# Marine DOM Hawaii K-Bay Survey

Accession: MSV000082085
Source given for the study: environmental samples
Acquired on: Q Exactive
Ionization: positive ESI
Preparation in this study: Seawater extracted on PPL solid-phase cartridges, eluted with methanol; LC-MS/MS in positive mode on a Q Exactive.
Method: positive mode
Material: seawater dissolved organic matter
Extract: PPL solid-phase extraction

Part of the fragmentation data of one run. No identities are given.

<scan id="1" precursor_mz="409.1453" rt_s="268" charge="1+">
<mz>211.1122 215.1074 239.1077 241.1220 283.1321 285.1122 299.1271 327.1223 329.1388 345.1338 347.1497 363.1429 373.1288 374.1237 375.1445 391.1365 392.1293 393.1564</mz>
<i>47 50 48 39 40 37 50 60 68 72 58 46 40 40 100 89 60 74</i>
</scan>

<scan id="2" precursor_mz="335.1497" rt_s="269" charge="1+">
<mz>89.0597 157.1013 159.1165 161.0961 171.1171 201.0909 215.1075 229.1219 243.1378 271.1332 289.1442 290.1400 299.1281 317.1391 318.0974 318.1357 318.1721 335.1476</mz>
<i>19 12 11 10 12 11 13 12 11 16 15 13 12 29 13 24 11 100</i>
</scan>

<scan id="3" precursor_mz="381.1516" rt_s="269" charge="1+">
<mz>215.1073 229.1221 254.2113 257.1173 271.1321 299.1274 301.1423 317.1387 319.1168 319.1541 329.1376 345.1342 347.1167 347.1489 363.1439 364.1400 365.1604 381.1521</mz>
<i>26 35 58 29 32 29 37 38 27 26 28 34 27 36 41 38 39 100</i>
</scan>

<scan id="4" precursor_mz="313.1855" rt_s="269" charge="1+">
<mz>105.0700 119.0858 131.0854 141.0369 157.0319 159.1169 189.0912 203.1062 205.1227 233.1165 249.1119 251.1270 261.1112 277.1068 279.1221 295.1151 297.1323 313.1852</mz>
<i>49 57 49 60 47 57 50 57 56 57 50 46 58 49 94 63 94 100</i>
</scan>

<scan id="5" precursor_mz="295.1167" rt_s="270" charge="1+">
<mz>109.0647 117.0912 133.1012 135.0801 145.1004 159.1167 189.0911 203.1064 217.1217 231.1016 231.1385 249.1113 250.1428 251.1856 277.1052 277.1473 278.1391 295.1153</mz>
<i>17 22 20 15 19 17 20 23 15 25 15 22 20 19 20 15 35 100</i>
</scan>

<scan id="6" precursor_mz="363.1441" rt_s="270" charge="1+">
<mz>83.0494 105.0702 109.0649 123.0805 149.0234 159.1170 173.0960 229.1225 271.1333 299.1278 300.1253 317.1395 318.1364 345.1344 345.1727 346.1306 346.1676 363.1425</mz>
<i>11 10 10 10 10 10 11 9 12 15 10 18 10 22 10 22 11 100</i>
</scan>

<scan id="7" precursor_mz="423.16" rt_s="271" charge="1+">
<mz>253.1229 271.1324 299.1281 313.1432 325.1436 341.1387 343.1551 359.1478 361.1652 387.1415 388.1407 389.1240 389.1678 405.1569 406.1487 407.1252 407.1812 423.1587</mz>
<i>27 23 23 24 23 20 29 26 23 25 23 30 31 38 29 27 24 100</i>
</scan>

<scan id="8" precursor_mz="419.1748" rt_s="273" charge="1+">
<mz>95.0492 107.0857 109.0647 119.0858 121.0647 135.0802 145.1013 147.0804 165.0911 185.0960 253.1227 367.1375 383.1534 384.1422 401.1208 401.1638 402.1589 419.1708</mz>
<i>14 10 15 11 11 10 10 10 13 10 10 12 10 11 11 16 14 100</i>
</scan>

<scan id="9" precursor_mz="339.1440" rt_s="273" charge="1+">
<mz>138.0912 157.1013 187.1123 215.1067 229.1222 257.1171 259.1338 275.1275 276.1245 294.1341 303.1226 304.1192 305.1379 321.1340 322.1299 322.1669 323.1494 339.1415</mz>
<i>19 19 19 22 22 21 18 29 19 19 20 20 25 35 39 20 25 100</i>
</scan>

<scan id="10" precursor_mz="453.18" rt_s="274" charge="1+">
<mz>100.1120 209.1648 210.1488 241.1226 299.1273 327.1219 329.1373 355.1164 373.1244 373.1704 391.1831 401.1228 401.1675 419.1327 419.1819 435.3341 437.1367 447.3458</mz>
<i>94 87 74 86 62 72 63 63 92 90 77 65 76 100 83 91 95 74</i>
</scan>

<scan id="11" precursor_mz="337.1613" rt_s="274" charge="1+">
<mz>157.1014 171.1166 173.0955 185.0959 187.1122 203.1062 227.1072 273.1113 273.1469 275.1274 291.1229 301.1434 319.1170 319.1555 320.1141 320.1504 321.1316 337.1632</mz>
<i>15 19 18 16 16 16 15 25 20 18 17 20 32 27 20 35 17 100</i>
</scan>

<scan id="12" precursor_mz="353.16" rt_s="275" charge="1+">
<mz>145.1013 187.1117 227.1069 229.1223 245.1171 271.1327 289.1070 289.1432 290.1414 291.1225 317.1383 319.1172 319.1543 335.1145 335.1476 336.1466 337.1288 353.1577</mz>
<i>25 21 22 25 21 31 21 34 23 24 33 27 24 28 33 33 33 100</i>
</scan>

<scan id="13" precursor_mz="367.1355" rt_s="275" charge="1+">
<mz>215.1072 241.1218 243.1375 257.1168 259.1331 275.1279 285.1118 287.1274 303.1227 305.1380 315.1222 321.1330 331.1174 333.1332 349.1284 350.1641 351.1445 367.1361</mz>
<i>24 23 21 28 21 22 21 33 29 29 22 28 25 44 44 28 43 100</i>
</scan>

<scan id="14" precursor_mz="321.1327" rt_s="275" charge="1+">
<mz>119.0855 145.1008 157.1011 159.1170 161.0965 164.0700 187.1119 201.0913 215.1059 229.1211 257.1144 275.1295 285.1483 303.1252 303.1594 304.1226 304.1565 321.1320</mz>
<i>11 10 11 9 9 12 9 9 13 14 10 14 9 17 13 17 15 100</i>
</scan>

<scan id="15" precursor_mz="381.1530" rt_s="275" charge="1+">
<mz>229.1223 255.1377 257.1195 271.1326 299.1277 301.1428 317.1389 318.1379 319.1173 319.1494 345.1339 347.1123 347.1490 363.1425 364.1378 365.1197 365.1619 381.1522</mz>
<i>35 32 29 29 37 35 42 27 27 29 30 32 48 45 46 42 35 100</i>
</scan>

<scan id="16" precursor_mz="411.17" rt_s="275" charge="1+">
<mz>227.1075 229.1224 241.1227 287.1272 313.1427 331.1169 331.1540 347.1492 349.1278 359.1119 359.1491 375.1447 376.1421 377.1226 377.1603 394.1499 395.1335 395.1702</mz>
<i>40 41 50 50 56 67 72 51 53 42 88 51 44 100 90 45 51 48</i>
</scan>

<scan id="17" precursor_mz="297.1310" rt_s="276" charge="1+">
<mz>133.1013 145.1016 149.0962 163.1114 173.0963 177.0909 187.1113 191.1066 205.1223 215.1071 233.1172 251.1272 261.1125 263.1273 279.1229 280.1190 281.1383 297.1306</mz>
<i>28 29 29 26 30 29 36 43 42 36 59 31 30 32 57 44 45 100</i>
</scan>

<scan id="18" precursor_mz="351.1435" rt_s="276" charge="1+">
<mz>157.1013 171.1168 199.1118 227.1077 241.1221 245.1168 259.1320 269.1170 271.1325 287.1273 305.1388 306.1346 315.1246 333.1342 334.1300 334.1672 335.1499 351.1425</mz>
<i>15 14 16 14 18 16 16 13 13 23 18 14 14 28 24 20 16 100</i>
</scan>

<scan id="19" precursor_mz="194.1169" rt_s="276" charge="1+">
<mz>91.0542 93.0699 95.0492 105.0698 107.0492 107.0854 121.0649 121.1010 131.0855 133.1005 135.0439 135.0806 135.1164 136.0473 149.0961 176.1065 177.0903 194.1175</mz>
<i>3 5 2 3 4 6 3 5 4 3 54 6 3 6 10 5 8 100</i>
</scan>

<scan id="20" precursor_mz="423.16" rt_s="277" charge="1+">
<mz>89.0599 173.0961 239.1063 297.1479 341.1374 343.1548 359.1500 361.1288 361.1640 371.1492 387.1405 388.1405 389.1152 389.1630 405.1543 406.1495 407.1786 423.1570</mz>
<i>26 20 19 20 20 32 28 20 22 23 24 23 24 29 38 28 26 100</i>
</scan>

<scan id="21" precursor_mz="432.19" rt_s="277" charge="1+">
<mz>83.0495 95.0491 105.0699 107.0853 109.0647 121.0647 125.0599 133.1013 177.0907 181.0850 333.1340 351.1497 361.1279 379.1378 397.1485 398.1530 415.1306 415.1801</mz>
<i>45 52 46 43 49 47 41 40 43 40 54 40 45 75 100 44 59 51</i>
</scan>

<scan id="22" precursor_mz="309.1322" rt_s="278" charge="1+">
<mz>133.1013 145.1018 173.0963 175.1114 199.1121 201.1266 203.1062 217.1230 227.1080 245.1170 246.1126 247.1320 263.1287 291.1228 292.1188 292.1549 293.1369 309.1314</mz>
<i>19 18 18 18 18 19 25 21 18 32 18 16 20 38 41 24 18 100</i>
</scan>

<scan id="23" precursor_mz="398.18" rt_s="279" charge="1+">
<mz>135.0807 161.0961 229.1221 243.1389 257.1167 271.1323 275.1276 289.1431 299.1270 317.1016 317.1381 327.1222 335.1487 345.1333 363.1060 363.1443 381.1552 398.1843</mz>
<i>23 24 36 24 24 48 29 29 38 28 78 29 52 58 27 100 59 27</i>
</scan>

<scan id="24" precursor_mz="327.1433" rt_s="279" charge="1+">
<mz>119.0853 173.0965 175.1118 203.1068 217.1218 245.1172 247.1322 263.1273 265.1421 275.1277 291.1225 293.1018 293.1378 309.1320 310.1306 311.1118 311.1484 327.1406</mz>
<i>23 21 23 27 31 30 30 42 27 29 31 26 48 30 29 22 35 100</i>
</scan>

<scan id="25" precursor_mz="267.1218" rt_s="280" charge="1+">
<mz>119.0858 131.0853 133.1010 145.1013 159.1168 161.0960 175.1118 187.1120 203.1061 205.1222 221.1168 222.1119 231.1379 249.1109 249.1487 250.1081 250.1422 267.1212</mz>
<i>42 43 50 41 41 58 40 41 72 58 59 52 79 58 60 55 54 100</i>
</scan>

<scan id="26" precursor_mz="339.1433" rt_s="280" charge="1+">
<mz>138.0912 173.0956 187.1116 215.1064 229.1224 231.1380 257.1173 259.1328 275.1273 276.1261 303.1227 304.1212 305.1384 321.1335 322.1305 322.1673 323.1489 339.1419</mz>
<i>46 27 27 27 34 26 26 25 56 27 33 28 39 47 53 33 40 100</i>
</scan>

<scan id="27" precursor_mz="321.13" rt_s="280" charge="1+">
<mz>119.0855 143.0855 145.1013 157.1013 173.0965 187.1115 213.1271 215.1064 229.1219 257.1169 257.1534 275.1277 277.1550 303.1250 303.1609 304.1184 304.1549 321.1317</mz>
<i>13 12 14 13 13 15 12 14 16 20 14 21 16 20 13 18 19 100</i>
</scan>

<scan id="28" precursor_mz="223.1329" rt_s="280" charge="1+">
<mz>91.0542 93.0699 107.0855 121.0647 121.1013 135.1170 145.1010 149.0962 159.1169 163.1119 165.0546 177.0912 177.1275 178.1218 205.1221 206.1176 206.1539 223.1323</mz>
<i>19 36 21 29 21 22 18 20 19 82 34 25 33 18 54 23 16 100</i>
</scan>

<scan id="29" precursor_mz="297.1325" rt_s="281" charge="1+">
<mz>83.0491 145.1011 173.0961 187.1119 191.1062 205.1225 215.1070 217.1223 233.1171 235.1328 251.1266 261.1116 263.1269 279.1217 280.1197 280.1543 281.1380 297.1312</mz>
<i>25 26 28 24 31 49 34 26 89 27 58 27 29 53 33 24 34 100</i>
</scan>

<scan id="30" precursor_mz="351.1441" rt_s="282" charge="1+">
<mz>157.1014 173.0961 187.1113 241.1218 243.1378 245.1159 259.1330 269.1165 271.1324 287.1273 289.1432 305.1393 315.1223 317.1383 333.1330 334.1306 335.1486 351.1425</mz>
<i>15 14 13 15 15 14 16 14 15 26 15 19 17 15 29 24 16 100</i>
</scan>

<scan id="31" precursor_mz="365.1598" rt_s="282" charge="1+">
<mz>157.1011 159.1164 173.0967 213.1277 229.1235 241.1228 283.1319 301.1064 301.1429 319.1547 320.1520 329.1380 331.1551 347.1115 347.1500 348.1462 349.1284 365.1579</mz>
<i>14 15 15 16 16 22 19 18 29 15 18 22 19 17 32 34 21 100</i>
</scan>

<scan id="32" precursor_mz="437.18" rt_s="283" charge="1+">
<mz>109.0651 161.0962 253.1225 285.1485 311.1279 339.1215 355.1549 357.1331 357.1722 373.1694 375.1404 385.1270 403.1324 403.1773 419.1773 420.1718 421.1470 437.1806</mz>
<i>21 15 16 15 18 16 18 20 23 22 26 17 29 18 28 32 23 100</i>
</scan>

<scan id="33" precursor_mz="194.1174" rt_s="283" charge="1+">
<mz>79.0543 81.0700 91.0542 93.0699 107.0493 107.0856 121.0647 121.1010 131.0857 135.0440 135.0803 136.0472 149.0598 149.0961 153.0909 177.0909 177.1272 194.1175</mz>
<i>2 2 2 4 4 6 4 5 4 53 6 5 2 8 2 7 2 100</i>
</scan>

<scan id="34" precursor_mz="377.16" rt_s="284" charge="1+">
<mz>87.0441 89.0599 107.0855 109.0649 123.0804 133.0858 145.1011 253.1226 285.1479 313.1432 314.1418 331.1538 332.1517 341.1386 342.1373 359.1495 360.1461 377.1584</mz>
<i>8 20 10 8 9 9 10 8 9 11 10 12 10 9 9 26 19 100</i>
</scan>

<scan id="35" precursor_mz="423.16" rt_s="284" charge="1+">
<mz>89.0597 133.0859 227.1072 297.1487 325.1431 341.1389 343.1544 359.1496 361.1267 361.1638 371.1502 389.1218 389.1637 405.1539 406.1494 407.1248 407.1807 423.1566</mz>
<i>59 42 23 21 28 23 30 27 23 23 26 21 41 39 27 28 26 100</i>
</scan>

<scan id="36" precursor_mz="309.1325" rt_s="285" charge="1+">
<mz>119.0857 133.1010 157.1012 159.1170 161.0964 175.1117 203.1062 217.1222 245.1171 246.1133 263.1270 264.1240 273.1122 291.1236 292.1194 292.1545 293.1394 309.1309</mz>
<i>16 16 19 19 16 17 18 24 28 20 20 22 18 27 31 20 18 100</i>
</scan>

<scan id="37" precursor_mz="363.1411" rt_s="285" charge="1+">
<mz>107.0857 109.0648 123.0805 157.1014 173.0961 183.1172 215.1073 271.1321 299.1279 299.1643 317.1385 318.1372 327.1220 345.1328 345.1707 346.1290 346.1679 363.1419</mz>
<i>9 9 12 10 9 10 8 12 19 9 12 10 8 20 11 18 16 100</i>
</scan>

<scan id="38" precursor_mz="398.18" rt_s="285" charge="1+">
<mz>89.0597 109.0649 173.0959 229.1227 243.1363 257.1172 271.1320 275.1273 289.1432 299.1268 317.1380 321.1337 327.1228 335.1486 345.1328 345.1701 363.1440 381.1545</mz>
<i>32 24 24 28 24 33 43 28 35 44 72 24 24 47 57 23 100 56</i>
</scan>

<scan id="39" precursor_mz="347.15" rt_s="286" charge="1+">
<mz>83.0492 89.0598 119.0853 149.0963 151.0758 159.0803 199.1115 255.1385 267.1229 283.1334 295.1189 301.1440 307.1169 313.1276 316.1898 329.1393 330.1353 347.1487</mz>
<i>11 15 11 11 10 12 11 12 13 10 15 14 10 12 17 18 19 100</i>
</scan>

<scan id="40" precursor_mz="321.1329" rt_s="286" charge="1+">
<mz>119.0855 145.1012 157.1012 187.1112 201.1273 215.1057 229.1221 257.1168 257.1539 275.1280 277.1527 278.2468 285.1489 303.1236 303.1590 304.1188 304.1556 321.1317</mz>
<i>14 12 14 12 11 12 15 15 11 20 11 23 13 21 12 17 22 100</i>
</scan>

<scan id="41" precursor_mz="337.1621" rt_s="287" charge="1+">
<mz>171.1168 173.0962 185.1327 203.1074 217.1220 229.1214 245.1170 257.1178 273.1147 273.1452 275.1292 291.1229 301.1427 319.1171 319.1549 320.1504 321.1333 337.1630</mz>
<i>16 17 15 15 15 20 16 17 23 23 17 16 23 27 23 24 24 100</i>
</scan>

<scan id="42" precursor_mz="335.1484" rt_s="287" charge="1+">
<mz>109.0648 119.0859 159.1172 171.1164 173.0967 187.1122 211.1114 229.1207 243.1382 271.1327 275.1292 289.1433 290.1416 299.1275 317.1393 318.1361 318.1712 335.1479</mz>
<i>12 11 10 11 13 12 10 10 15 19 10 16 12 11 23 17 10 100</i>
</scan>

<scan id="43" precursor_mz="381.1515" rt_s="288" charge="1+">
<mz>229.1223 255.1372 271.1322 283.1320 289.1429 299.1272 301.1429 317.1381 319.1541 329.1381 335.1475 345.1332 347.1124 347.1494 363.1441 364.1379 365.1602 381.1515</mz>
<i>31 30 38 29 30 38 45 47 47 34 28 32 32 60 51 42 54 100</i>
</scan>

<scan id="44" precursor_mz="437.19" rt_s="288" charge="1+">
<mz>89.0597 255.1375 267.1377 283.1331 311.1271 313.1425 355.1547 357.1314 357.1695 373.1644 375.1436 385.1284 402.1586 403.1320 403.1775 419.1737 420.1668 421.1453</mz>
<i>55 53 60 59 54 60 64 74 64 61 80 57 52 85 61 76 100 94</i>
</scan>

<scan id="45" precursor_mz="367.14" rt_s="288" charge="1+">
<mz>171.1170 215.1071 259.1330 275.1266 285.1151 287.1275 303.1216 305.1378 321.1329 331.1205 331.1487 333.1329 333.1692 349.1241 349.1672 350.1623 351.1441 367.1364</mz>
<i>36 41 38 35 37 59 54 58 35 38 37 83 36 54 41 49 85 100</i>
</scan>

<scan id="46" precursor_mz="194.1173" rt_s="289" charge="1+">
<mz>79.0544 93.0698 95.0490 105.0697 107.0492 107.0854 121.0650 121.1012 131.0852 135.0439 135.0803 135.1164 136.0473 149.0602 149.0962 153.0909 177.0908 194.1174</mz>
<i>2 4 2 3 5 6 3 4 3 53 5 3 6 3 10 2 6 100</i>
</scan>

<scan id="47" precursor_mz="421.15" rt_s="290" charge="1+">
<mz>87.0442 89.0599 105.0700 109.0650 159.0805 175.0754 227.1067 297.1480 341.1384 357.1327 357.1718 359.1482 385.1662 387.1442 403.1280 403.1826 404.1747 405.1577</mz>
<i>49 65 55 58 52 55 54 63 70 70 59 78 55 66 75 100 100 53</i>
</scan>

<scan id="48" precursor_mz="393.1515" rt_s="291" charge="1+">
<mz>89.0598 109.0646 135.0803 227.1065 283.1326 285.1492 287.1276 301.1427 313.1423 329.1385 331.1538 347.1488 359.1486 375.1411 376.1382 376.1841 377.1619 393.1521</mz>
<i>16 12 12 13 12 13 12 16 14 20 13 17 16 24 14 12 15 100</i>
</scan>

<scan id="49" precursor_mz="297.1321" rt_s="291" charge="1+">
<mz>97.0647 105.0697 107.0856 109.0651 145.1012 159.1170 173.0958 191.1064 205.1226 217.1225 233.1168 251.1265 261.1103 263.1276 279.1223 280.1194 281.1378 297.1302</mz>
<i>22 20 21 20 21 22 19 26 27 23 37 24 25 30 30 26 37 100</i>
</scan>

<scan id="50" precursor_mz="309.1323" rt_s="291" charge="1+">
<mz>147.0805 157.1012 161.0963 175.1117 189.1275 199.1123 201.1276 203.1067 217.1227 245.1171 263.1277 264.1239 273.1119 291.1220 292.1187 292.1553 293.1393 309.1310</mz>
<i>17 18 17 18 19 17 18 25 23 29 25 22 22 34 37 21 22 100</i>
</scan>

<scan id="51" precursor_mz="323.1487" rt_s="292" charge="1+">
<mz>119.0853 133.1012 145.1012 157.1016 171.1170 187.1118 199.1124 213.1274 217.1221 231.1374 259.1320 278.1402 287.1276 291.1332 305.1385 306.1349 307.1536 323.1477</mz>
<i>13 15 16 15 17 16 13 14 17 14 21 13 21 14 22 24 17 100</i>
</scan>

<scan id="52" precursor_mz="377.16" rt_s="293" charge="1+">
<mz>83.0493 95.0493 109.0647 119.0857 173.0957 185.0961 225.1272 285.1480 295.1323 313.1429 315.1568 331.1537 341.1384 359.1113 359.1492 360.1429 361.1666 377.1580</mz>
<i>8 7 7 7 7 7 7 9 8 15 8 12 10 9 19 20 8 100</i>
</scan>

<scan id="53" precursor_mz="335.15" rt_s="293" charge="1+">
<mz>107.0856 123.0802 145.1012 157.1015 159.1172 171.1161 187.1120 211.1129 229.1231 243.1375 271.1329 289.1438 290.1416 299.1270 317.1391 318.1357 318.1719 335.1476</mz>
<i>14 12 12 13 13 15 12 13 13 15 22 19 11 17 26 21 12 100</i>
</scan>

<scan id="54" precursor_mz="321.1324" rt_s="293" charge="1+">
<mz>121.1011 145.1012 161.0961 171.1160 187.1123 201.1280 213.1271 215.1073 229.1221 257.1163 257.1523 275.1273 285.1479 303.1234 303.1594 304.1192 304.1541 321.1312</mz>
<i>11 12 12 15 13 12 12 15 16 15 13 22 15 23 17 15 15 100</i>
</scan>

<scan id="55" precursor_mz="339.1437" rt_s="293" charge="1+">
<mz>145.1014 173.0964 187.1118 215.1074 229.1222 247.1330 257.1159 259.1331 261.1121 275.1274 277.1436 293.1381 303.1226 305.1376 321.1338 322.1304 323.1490 339.1416</mz>
<i>30 30 34 36 42 29 37 30 37 49 31 35 41 57 47 50 39 100</i>
</scan>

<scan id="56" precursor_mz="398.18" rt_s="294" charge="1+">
<mz>89.0597 109.0647 133.0855 229.1216 243.1385 271.1323 275.1271 289.1431 299.1274 317.1380 327.1218 335.1483 345.1331 345.1698 363.1439 364.1452 381.1534 398.1850</mz>
<i>60 25 26 26 25 38 28 36 50 76 30 53 52 26 100 26 67 27</i>
</scan>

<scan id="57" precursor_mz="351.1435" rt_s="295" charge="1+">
<mz>119.0854 173.0962 215.1065 229.1228 243.1377 245.1161 271.1323 289.1425 290.1416 291.1225 301.1425 317.1375 319.1169 319.1534 335.1485 336.1467 337.1277 337.1652</mz>
<i>48 45 50 58 51 49 55 77 49 48 57 62 70 100 81 78 67 54</i>
</scan>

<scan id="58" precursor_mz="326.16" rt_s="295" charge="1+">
<mz>107.0855 119.0856 135.0804 161.0961 177.0916 191.1065 201.1273 203.1064 217.1226 227.1068 245.1173 249.1116 263.1276 273.1118 281.1355 291.1226 309.1330 326.1637</mz>
<i>34 27 29 30 28 27 29 37 54 31 55 29 86 35 27 100 85 49</i>
</scan>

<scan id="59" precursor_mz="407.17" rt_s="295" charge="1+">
<mz>93.0699 95.0493 109.0649 199.1117 215.1067 225.1276 241.1224 297.1484 325.1425 329.1371 343.1550 345.1328 345.1710 371.1483 389.1613 390.1534 391.1347 407.1677</mz>
<i>14 14 17 14 14 13 13 16 16 15 17 15 15 15 29 18 18 100</i>
</scan>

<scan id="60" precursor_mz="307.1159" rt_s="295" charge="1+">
<mz>109.0645 119.0856 138.0908 159.1169 164.0702 173.0964 173.1324 201.1268 215.1070 243.1372 261.1104 261.1473 271.1325 289.1081 289.1446 290.1045 290.1393 307.1148</mz>
<i>14 14 14 15 15 13 14 16 15 19 13 14 14 14 19 15 20 100</i>
</scan>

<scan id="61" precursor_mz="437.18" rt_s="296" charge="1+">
<mz>89.0596 109.0648 159.1172 267.1372 283.1325 299.1281 311.1642 357.1331 357.1690 375.1435 375.1821 401.1598 403.1320 403.1773 419.1717 420.1715 421.1479 437.1778</mz>
<i>34 22 21 20 21 21 20 21 26 21 20 23 30 21 26 32 23 100</i>
</scan>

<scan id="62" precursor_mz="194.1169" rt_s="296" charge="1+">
<mz>93.0699 95.0490 107.0491 107.0855 111.0441 121.0646 121.1010 131.0853 135.0439 135.0804 135.1169 136.0473 149.0960 153.0913 176.1064 177.0907 177.1270 194.1174</mz>
<i>3 3 5 5 2 2 4 3 50 6 4 6 8 2 3 7 2 100</i>
</scan>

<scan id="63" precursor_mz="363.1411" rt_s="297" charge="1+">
<mz>89.0597 199.1116 227.1079 229.1221 241.1227 255.1377 273.1484 283.1324 285.1478 301.1426 319.1538 320.1522 329.1384 331.1532 343.1103 347.1498 348.1470 349.1659</mz>
<i>46 42 45 44 45 46 44 45 46 81 47 46 59 46 61 100 93 43</i>
</scan>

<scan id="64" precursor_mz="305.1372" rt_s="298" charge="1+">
<mz>81.0701 105.0699 107.0855 145.1008 157.1011 159.1169 171.1171 179.1667 199.1113 203.1059 241.1223 259.1311 260.1302 287.1280 287.1635 288.1237 288.1599 305.1367</mz>
<i>10 10 11 11 13 12 14 17 17 11 11 17 11 16 13 15 11 100</i>
</scan>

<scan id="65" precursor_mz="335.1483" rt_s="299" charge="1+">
<mz>145.1009 157.1009 159.0806 169.1016 183.1164 203.1065 225.1277 229.1220 243.1369 271.1325 273.1482 289.1438 290.1435 299.1277 317.1388 318.1358 318.1712 335.1475</mz>
<i>10 10 9 9 10 9 10 10 13 18 9 18 11 10 22 12 13 100</i>
</scan>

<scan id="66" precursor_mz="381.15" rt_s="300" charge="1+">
<mz>89.0598 171.1168 229.1227 241.1220 257.1173 271.1325 283.1328 299.1268 301.1427 317.1387 319.1544 329.1380 345.1342 347.1495 363.1443 364.1395 365.1611 381.1513</mz>
<i>61 32 36 32 34 39 34 34 42 58 47 49 36 74 50 33 60 100</i>
</scan>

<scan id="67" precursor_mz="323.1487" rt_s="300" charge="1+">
<mz>119.0856 157.1014 175.1111 187.1123 199.1123 203.1061 213.1268 217.1227 231.1379 241.1231 259.1330 277.1439 278.1378 305.1394 306.1356 307.1244 307.1523 323.1473</mz>
<i>11 11 11 11 11 11 12 18 12 13 20 16 12 20 19 11 12 100</i>
</scan>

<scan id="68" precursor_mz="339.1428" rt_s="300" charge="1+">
<mz>119.0856 159.1171 161.0962 173.0961 201.1274 229.1228 233.1164 259.1327 275.1277 277.1446 293.1375 303.1222 305.1378 321.1331 321.1701 322.1312 323.1491 339.1418</mz>
<i>33 38 32 37 32 40 33 41 64 41 33 34 58 48 34 35 62 100</i>
</scan>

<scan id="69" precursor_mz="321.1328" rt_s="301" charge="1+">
<mz>145.1010 157.1015 161.0963 171.1165 173.0968 187.1115 201.0909 229.1223 257.1174 257.1542 275.1277 277.1555 285.1481 303.1226 303.1592 304.1247 304.1558 321.1309</mz>
<i>13 11 10 11 13 13 10 15 16 15 16 16 11 20 24 12 15 100</i>
</scan>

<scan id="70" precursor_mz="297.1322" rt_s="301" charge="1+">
<mz>107.0854 119.0856 135.0805 145.1012 177.0905 187.1120 205.1224 215.1067 217.1223 233.1171 235.1326 251.1262 261.1109 263.1277 279.1223 280.1557 281.1378 297.1308</mz>
<i>32 32 36 34 32 36 48 38 44 58 34 43 36 51 65 34 70 100</i>
</scan>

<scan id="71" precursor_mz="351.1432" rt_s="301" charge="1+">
<mz>107.0855 145.1012 187.1118 227.1080 241.1229 259.1333 287.1277 289.1429 305.1389 315.1218 315.1587 317.1380 333.1332 333.1702 334.1330 334.1660 335.1494 351.1421</mz>
<i>17 20 17 16 18 17 27 22 24 17 19 18 34 21 18 20 17 100</i>
</scan>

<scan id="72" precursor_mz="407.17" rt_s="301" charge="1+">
<mz>89.0599 103.0390 107.0856 183.1167 211.1116 227.1072 255.1380 297.1480 325.1434 327.1592 343.1548 372.1460 373.1230 389.1585 390.1544 391.1327 391.1776 407.1684</mz>
<i>20 13 14 13 13 12 13 14 13 15 16 14 16 21 15 18 13 100</i>
</scan>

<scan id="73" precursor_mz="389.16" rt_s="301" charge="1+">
<mz>81.0699 93.0701 95.0491 105.0701 107.0855 109.0648 119.0856 145.1011 159.0801 173.0962 255.1374 309.1320 327.1447 343.1548 355.1399 371.1490 372.1461 389.1581</mz>
<i>8 10 10 8 7 8 8 7 7 9 7 12 7 8 8 15 10 100</i>
</scan>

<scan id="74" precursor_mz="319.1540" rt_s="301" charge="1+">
<mz>97.0648 109.0650 143.0856 145.1009 157.1015 171.1169 173.0960 199.1115 227.1065 255.1385 273.1128 273.1476 279.1201 301.1087 301.1440 302.1403 302.1757 319.1547</mz>
<i>14 15 16 16 15 16 15 15 14 20 14 17 15 17 26 22 15 100</i>
</scan>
